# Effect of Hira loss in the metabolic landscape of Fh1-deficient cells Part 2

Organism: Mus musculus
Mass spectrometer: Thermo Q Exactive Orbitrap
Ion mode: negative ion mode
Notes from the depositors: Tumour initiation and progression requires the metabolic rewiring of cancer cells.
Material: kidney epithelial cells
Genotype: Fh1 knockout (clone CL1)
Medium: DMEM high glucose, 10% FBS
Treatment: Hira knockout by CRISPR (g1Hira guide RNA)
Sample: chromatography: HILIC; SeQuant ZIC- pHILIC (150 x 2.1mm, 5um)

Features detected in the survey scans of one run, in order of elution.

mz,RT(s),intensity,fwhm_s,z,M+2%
138.020,507,7.9e5,8,-,-
211.001,507,7.6e5,10,1,-
370.141,507,4.5e5,11,-,-
260.998,507,4.2e5,19,-,-
317.109,507,1.4e5,10,-,-
136.863,507,1.3e5,16,-,-
393.081,507,1.1e5,8,-,-
132.900,507,9.5e4,14,-,-
129.056,509,5.9e5,498,1,-
136.892,509,5.3e5,20,-,-
169.834,509,4.1e5,14,-,-
247.040,509,3.8e5,19,-,-
419.204,509,2.8e5,24,1,-
135.895,509,2.3e5,14,-,-
154.037,509,1.9e5,26,-,-
213.186,509,1.6e5,55,-,-
155.108,509,1.5e5,54,-,-
85.004,509,9.3e4,28,-,-
152.072,509,9.2e4,54,-,-
167.837,510,3.3e5,14,-,-
171.832,510,2.2e5,11,-,-
166.051,510,1.4e5,10,-,-
325.095,510,1.4e5,11,-,-
239.030,510,1.3e5,11,-,-
164.039,511,2.4e5,14,-,-
197.808,511,1.2e5,9,-,-
173.093,512,1.1e6,19,1,-
335.050,514,2.3e5,8,-,-
224.013,514,1.7e5,18,-,-
125.097,514,1.4e5,57,-,-
392.160,515,1.6e5,18,-,-
355.173,515,1.3e5,9,-,-
346.118,515,9.4e4,11,-,-
161.057,516,3.1e5,16,-,-
115.051,516,1.9e5,19,-,-
233.078,516,1.7e5,16,-,-
106.041,516,1.3e5,4,-,-
241.218,516,1.0e5,64,-,-
109.041,516,9.3e4,37,-,-
244.067,517,1.9e5,19,-,-
203.054,517,1.6e5,15,-,-
310.115,519,1.4e5,16,-,-
219.184,519,9.6e4,50,-,-
94.981,520,1.2e6,33,-,-
112.052,520,4.2e5,32,-,-
100.986,520,2.1e5,53,-,-
351.178,521,2.9e5,14,1,-
135.045,523,2.7e5,569,1,-
250.037,523,1.4e5,15,-,-
153.072,523,1.0e5,42,-,-
206.047,524,2.3e5,18,-,-
101.063,524,1.2e5,18,-,-
113.036,524,9.6e4,54,-,-
245.114,525,5.9e5,18,-,-
377.143,525,2.1e5,24,-,-
369.099,525,1.6e5,15,-,-
103.999,526,4.8e5,30,-,-
102.056,526,4.6e5,23,-,-
391.572,526,1.4e5,13,2,-
219.164,526,1.3e5,74,-,-
219.167,526,9.8e4,42,-,-
138.020,528,9.0e5,21,-,-
73.030,528,7.0e5,37,-,-
784.151,528,5.4e5,14,1,8
101.024,528,5.3e5,29,-,-
248.973,528,2.4e5,114,-,-
149.097,528,1.0e5,48,-,-
369.121,530,6.0e5,26,1,-
202.084,530,3.0e5,18,-,-
106.041,530,1.4e5,11,-,-
221.150,530,1.1e5,46,-,-
71.014,531,4.5e5,8,-,-
192.051,531,4.0e5,11,-,-
368.124,531,1.6e5,16,-,-
267.025,533,1.1e5,13,-,-
425.107,533,1.1e5,11,-,-
191.129,533,9.2e4,48,-,-
456.132,534,2.1e5,10,-,-
130.095,534,1.3e5,50,-,-
485.128,534,1.1e5,9,-,-
71.014,536,6.5e5,6,-,-
103.999,536,5.6e5,115,-,-
239.078,536,1.9e5,27,-,-
232.094,538,4.3e5,35,1,-
95.976,538,2.2e5,14,-,-
139.007,538,1.8e5,16,-,-
98.967,539,1.2e6,21,-,-
275.054,539,8.9e5,23,1,32
102.056,539,4.6e5,11,-,-
248.054,539,2.6e5,8,-,-
170.833,539,1.9e5,5,-,-
218.103,539,1.8e5,10,-,-
80.917,539,1.5e5,26,-,-
144.030,539,1.4e5,6,-,-
172.830,539,1.2e5,10,-,-
254.078,539,1.1e5,10,-,-
210.081,539,1.1e5,26,-,-
270.102,539,1.1e5,21,-,-
217.019,539,1.0e5,15,-,-
168.836,539,9.5e4,9,-,-
85.030,540,6.4e5,34,-,-
186.088,540,5.6e5,14,-,-
427.127,540,1.9e5,22,-,-
188.068,540,1.3e5,11,-,-
199.134,540,1.0e5,49,-,-
393.134,541,2.0e5,15,-,-
293.011,541,1.5e5,24,-,-
170.102,541,1.5e5,27,-,-
473.240,541,1.4e5,22,-,-
312.130,541,1.2e5,10,-,-
248.058,541,1.2e5,19,-,-
273.121,543,1.0e6,15,1,-
300.112,543,1.8e5,18,-,-
391.148,543,1.5e5,19,-,-
592.190,543,1.1e5,16,-,-
73.030,544,7.0e5,16,-,-
141.017,544,1.6e5,19,-,-
381.102,544,1.3e5,15,-,-
330.123,544,1.3e5,20,-,-
601.233,544,1.3e5,25,-,-
153.017,544,1.2e5,18,-,-
463.094,544,1.0e5,18,-,-
215.019,544,1.0e5,12,-,-
256.086,544,1.0e5,21,-,-
87.009,545,7.8e5,93,1,-
215.044,545,2.8e5,37,-,-
74.025,545,1.6e5,7,-,-
219.186,545,1.2e5,46,-,-
201.038,545,1.0e5,20,-,-
283.030,545,9.6e4,14,-,-
390.145,546,8.9e5,24,-,-
85.030,546,6.8e5,12,-,-
180.060,546,4.0e5,40,-,-
383.115,546,3.7e5,15,1,-
217.037,546,3.0e5,26,-,-
122.033,546,1.4e5,68,-,-
71.014,548,1.1e6,14,-,-
326.146,548,1.8e5,9,-,-
525.219,548,1.3e5,15,-,-
401.076,548,1.3e5,16,-,-
290.082,548,1.3e5,14,-,-
155.071,548,1.1e5,55,-,-
260.980,549,9.8e5,42,1,-
74.025,549,3.0e5,5,-,-
306.049,549,2.4e5,39,-,-
335.067,549,1.3e5,12,-,-
146.082,549,1.1e5,12,-,-
519.146,549,1.1e5,40,-,-
479.079,549,9.8e4,14,-,-
212.054,550,3.3e5,22,-,-
531.185,550,1.8e5,15,-,-
281.073,550,1.8e5,16,-,-
371.131,550,1.1e5,14,-,-
227.093,551,1.1e5,20,-,-
243.087,551,9.8e4,12,-,-
260.075,551,9.3e4,9,-,-
117.019,553,1.2e6,107,1,-
540.227,553,2.5e5,15,-,-
177.040,553,2.4e5,17,-,-
238.010,553,2.4e5,14,-,-
240.144,553,9.9e4,7,-,-
158.043,553,9.8e4,17,-,-
387.098,553,9.4e4,12,-,-
136.040,553,9.3e4,19,-,-
308.058,554,5.0e5,39,1,-
215.022,554,2.9e5,27,-,-
176.010,554,2.2e5,15,-,-
118.017,554,1.8e5,11,-,-
275.065,554,1.8e5,12,-,-
118.087,554,1.6e5,5,-,-
199.098,554,1.4e5,55,-,-
214.071,554,1.3e5,55,-,-
322.096,554,1.3e5,12,-,-
259.105,554,1.3e5,7,-,-
611.220,554,1.3e5,7,-,-
394.115,554,1.1e5,5,-,-
185.045,554,9.6e4,46,-,-
306.100,555,1.2e6,15,1,-
470.179,555,4.9e5,12,1,-
188.093,555,4.8e5,34,-,-
300.130,555,4.6e5,15,-,-
400.132,555,3.5e5,12,-,-
418.192,555,3.3e5,22,-,-
310.130,555,2.7e5,24,-,-
272.087,555,2.2e5,12,-,-
219.034,555,2.0e5,25,-,-
160.062,555,1.5e5,20,-,-
378.137,555,1.4e5,15,-,-
115.921,555,1.3e5,6,-,-
277.086,555,1.0e5,9,-,-
72.009,556,9.7e5,15,-,-
74.025,556,8.8e5,14,-,-
382.104,556,3.9e5,19,-,-
171.066,556,3.6e5,148,-,-
305.104,556,3.2e5,15,-,-
74.531,556,2.7e5,17,-,-
75.009,556,2.6e5,9,-,-
99.009,556,2.2e5,58,-,-
261.067,556,2.0e5,10,-,-
320.097,556,1.9e5,24,-,-
